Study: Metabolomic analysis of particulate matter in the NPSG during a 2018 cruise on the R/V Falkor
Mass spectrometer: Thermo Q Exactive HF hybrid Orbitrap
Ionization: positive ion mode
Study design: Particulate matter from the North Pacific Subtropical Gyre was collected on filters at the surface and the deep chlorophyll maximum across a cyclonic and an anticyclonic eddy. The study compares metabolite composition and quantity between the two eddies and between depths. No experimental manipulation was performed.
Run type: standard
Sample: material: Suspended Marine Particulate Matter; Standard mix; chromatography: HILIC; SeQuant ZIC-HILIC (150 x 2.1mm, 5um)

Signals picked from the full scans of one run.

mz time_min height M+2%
222.170 4.08 4.9e4 -
193.134 4.08 4.4e4 -
150.103 4.10 5.4e4 -
97.040 4.10 4.3e4 -
97.102 4.10 4.2e4 -
96.056 4.10 4.1e4 -
153.102 4.11 5.3e4 -
259.154 4.11 5.1e4 -
232.191 4.13 5.8e4 -
128.082 4.13 5.6e4 -
214.144 4.13 4.9e4 -
130.065 4.13 4.9e4 -
117.103 4.13 4.8e4 -
162.984 4.14 4.7e4 -
198.149 4.16 5.9e4 -
125.091 4.17 4.9e4 -
335.189 4.19 5.0e4 -
160.097 4.22 6.8e4 -
153.074 4.22 6.3e4 -
212.074 4.22 5.4e4 -
394.207 4.22 4.4e4 -
205.122 4.22 4.2e4 -
96.089 4.23 6.2e4 -
138.103 4.23 5.0e4 -
452.249 4.23 4.7e4 -
197.008 4.23 4.3e4 -
454.265 4.25 6.1e4 -
304.212 4.25 6.0e4 -
382.207 4.25 5.1e4 -
83.086 4.25 5.0e4 -
404.228 4.25 4.9e4 -
122.105 4.25 4.8e4 -
271.190 4.25 4.5e4 -
114.055 4.25 4.5e4 -
244.118 4.26 5.2e4 -
184.097 4.26 4.4e4 -
316.087 4.30 5.4e4 -
103.087 4.30 5.2e4 -
117.103 4.30 4.1e4 -
259.154 4.31 5.4e4 -
267.122 4.31 4.7e4 -
163.133 4.31 4.4e4 -
256.060 4.33 9.8e4 -
214.000 4.33 4.9e4 -
448.255 4.33 4.7e4 -
90.055 4.36 4.5e4 -
235.132 4.36 4.3e4 -
192.102 4.37 5.3e4 -
154.975 4.37 4.9e4 -
357.098 4.42 6.7e4 -
392.288 4.42 5.2e4 -
316.212 4.42 5.0e4 -
300.191 4.42 4.2e4 -
193.134 4.42 4.2e4 -
197.081 4.42 4.2e4 -
142.086 4.43 5.7e4 -
96.081 4.45 8.2e4 -
422.238 4.45 7.7e4 -
360.238 4.45 5.6e4 -
324.077 4.45 4.7e4 -
396.037 4.47 5.3e4 -
218.103 4.47 5.3e4 -
304.212 4.47 5.1e4 -
102.055 4.47 5.1e4 -
329.196 4.47 4.9e4 -
150.027 4.47 4.8e4 -
406.207 4.47 4.2e4 -
155.082 4.47 3.9e4 -
390.248 4.48 6.3e4 -
71.050 4.48 5.0e4 -
187.144 4.50 6.6e4 -
142.054 4.50 5.2e4 -
110.105 4.50 4.9e4 -
183.161 4.50 4.5e4 -
354.212 4.51 6.1e4 -
226.107 4.51 4.9e4 -
381.230 4.51 4.6e4 -
125.090 4.51 4.2e4 -
140.004 4.53 4.9e4 -
125.045 4.54 6.0e4 -
212.136 4.54 4.2e4 -
340.348 4.57 5.5e4 -
331.175 4.59 6.2e4 -
299.185 4.59 5.4e4 -
155.082 4.59 5.1e4 -
143.067 4.59 5.1e4 -
137.133 4.59 5.0e4 -
329.196 4.59 4.8e4 -
313.000 4.59 4.3e4 -
278.212 4.62 6.6e4 -
378.249 4.62 6.1e4 -
232.191 4.62 5.7e4 -
189.113 4.62 5.4e4 -
101.026 4.62 4.8e4 -
286.165 4.62 4.5e4 -
265.143 4.62 4.4e4 -
199.181 4.63 5.9e4 -
325.164 4.63 4.7e4 -
271.117 4.63 4.4e4 -
336.165 4.63 4.3e4 -
159.117 4.65 5.1e4 -
214.144 4.66 6.7e4 -
188.092 4.66 5.3e4 -
392.287 4.66 5.3e4 -
408.259 4.68 7.0e4 -
273.170 4.68 4.7e4 -
317.159 4.69 6.4e4 -
450.270 4.69 6.1e4 -
221.154 4.69 5.0e4 -
150.027 4.69 4.9e4 -
404.228 4.71 5.7e4 -
71.050 4.71 5.2e4 -
128.073 4.72 1.1e5 -
463.400 4.72 6.5e4 -
126.171 4.72 4.8e4 -
101.108 4.74 8.9e4 -
437.100 4.74 6.3e4 -
117.103 4.74 5.3e4 -
166.098 4.75 1.1e5 -
167.093 4.75 9.6e4 -
85.077 4.75 9.5e4 -
84.056 4.75 8.7e4 -
167.154 4.75 7.8e4 -
136.087 4.75 7.5e4 -
153.074 4.75 6.4e4 -
148.087 4.75 5.9e4 -
271.190 4.75 5.7e4 -
106.066 4.75 5.5e4 -
130.065 4.75 5.1e4 -
157.122 4.75 4.8e4 -
101.079 4.75 4.7e4 -
151.098 4.77 7.1e4 -
394.207 4.77 5.1e4 -
228.159 4.78 5.8e4 -
436.254 4.80 1.1e5 -
252.122 4.80 9.2e4 -
308.073 4.80 7.9e4 -
422.238 4.80 7.6e4 -
390.212 4.80 7.1e4 -
216.123 4.80 6.7e4 -
207.073 4.80 6.3e4 -
398.238 4.80 6.2e4 -
150.066 4.80 6.2e4 -
102.022 4.80 6.0e4 -
243.159 4.80 5.7e4 -
138.066 4.80 5.6e4 -
362.181 4.80 4.9e4 -
422.274 4.80 4.5e4 -
125.701 4.81 9.4e4 -
126.433 4.81 8.8e4 -
454.265 4.81 5.7e4 -
136.076 4.81 5.4e4 -
116.119 4.81 5.4e4 -
142.123 4.81 5.1e4 -
189.113 4.81 5.1e4 -
225.123 4.81 4.5e4 -
108.081 4.83 5.8e4 -
315.301 4.83 5.7e4 -
236.149 4.83 4.9e4 -
266.223 4.84 9.9e4 -
126.140 4.84 9.1e4 -
338.181 4.84 7.0e4 -
275.149 4.84 6.9e4 -
434.239 4.84 6.8e4 -
237.112 4.84 5.7e4 -
153.102 4.84 5.5e4 -
448.254 4.84 5.5e4 -
271.117 4.84 4.8e4 -
439.101 4.86 5.9e4 -
142.086 4.87 6.2e4 -
100.040 4.87 5.3e4 -
272.055 4.89 9.8e4 -
424.254 4.89 7.3e4 -
218.102 4.89 6.4e4 -
450.270 4.89 6.0e4 -
382.207 4.89 5.8e4 -
299.185 4.89 5.6e4 -
121.966 4.89 4.6e4 -
466.265 4.89 4.5e4 -
71.050 4.89 4.5e4 -
376.196 4.90 6.8e4 -
357.098 4.93 5.3e4 -
290.269 4.95 6.2e4 -
329.158 4.95 5.3e4 -
96.089 4.95 4.9e4 -
360.238 4.95 4.8e4 -
251.164 4.98 7.8e4 -
122.105 4.98 5.6e4 -
313.000 4.98 4.7e4 -
221.117 5.00 6.5e4 -
134.118 5.00 5.5e4 -
105.074 5.00 5.4e4 -
211.057 5.00 5.1e4 -
289.165 5.00 5.0e4 -
221.153 5.00 4.7e4 -
259.154 5.00 4.3e4 -
126.091 5.01 5.1e4 -
154.123 5.03 6.0e4 -
381.230 5.03 4.6e4 -
85.077 5.04 6.6e4 -
